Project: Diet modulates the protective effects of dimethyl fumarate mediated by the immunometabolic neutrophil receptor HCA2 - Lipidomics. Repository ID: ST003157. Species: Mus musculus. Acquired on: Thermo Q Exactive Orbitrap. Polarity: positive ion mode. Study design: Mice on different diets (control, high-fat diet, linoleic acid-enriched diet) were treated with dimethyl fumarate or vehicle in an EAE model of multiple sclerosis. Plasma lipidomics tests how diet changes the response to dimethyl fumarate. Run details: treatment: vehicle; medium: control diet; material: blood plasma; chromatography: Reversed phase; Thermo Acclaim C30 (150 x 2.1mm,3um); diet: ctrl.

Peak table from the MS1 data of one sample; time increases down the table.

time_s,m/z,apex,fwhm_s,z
649,603.535,6.9e6,17,1
649,2023.975,6.3e6,19,1
649,2417.265,6.0e6,19,1
649,2022.462,5.5e6,16,1
649,651.536,4.7e6,12,-
649,2415.766,4.5e6,12,1
649,2013.988,4.0e6,19,1
649,2406.273,3.9e6,12,-
649,2002.485,2.6e6,29,-
652,2427.263,8.2e6,12,1
652,757.624,8.0e6,24,1
652,2013.485,5.0e6,19,-
652,2035.468,5.0e6,16,2
652,2027.987,3.1e6,12,-
652,2438.770,1.8e6,13,1
652,2460.766,1.1e6,16,-
655,2451.766,9.7e6,16,2
655,1631.180,9.5e6,16,2
655,2046.971,6.3e6,16,2
655,2455.783,6.2e6,13,-
655,2440.267,4.6e6,16,2
655,821.590,3.2e6,21,2
655,2056.960,1.1e6,16,-
658,1237.379,1.1e7,13,2
658,1226.386,6.4e6,16,2
658,900.568,5.8e6,10,-
658,858.600,4.3e6,13,-
658,1677.170,3.4e6,13,-
658,848.553,3.0e6,16,-
658,1710.163,2.9e6,16,-
658,1630.174,2.3e6,19,-
662,1607.682,8.0e6,14,1
662,2012.477,7.6e6,19,-
662,2012.981,7.5e6,19,-
662,1619.684,6.8e6,19,1
662,1608.183,6.0e6,20,1
662,1213.376,5.5e6,9,2
662,748.587,4.9e6,17,-
662,1215.386,3.2e6,13,-
662,796.618,3.2e6,30,-
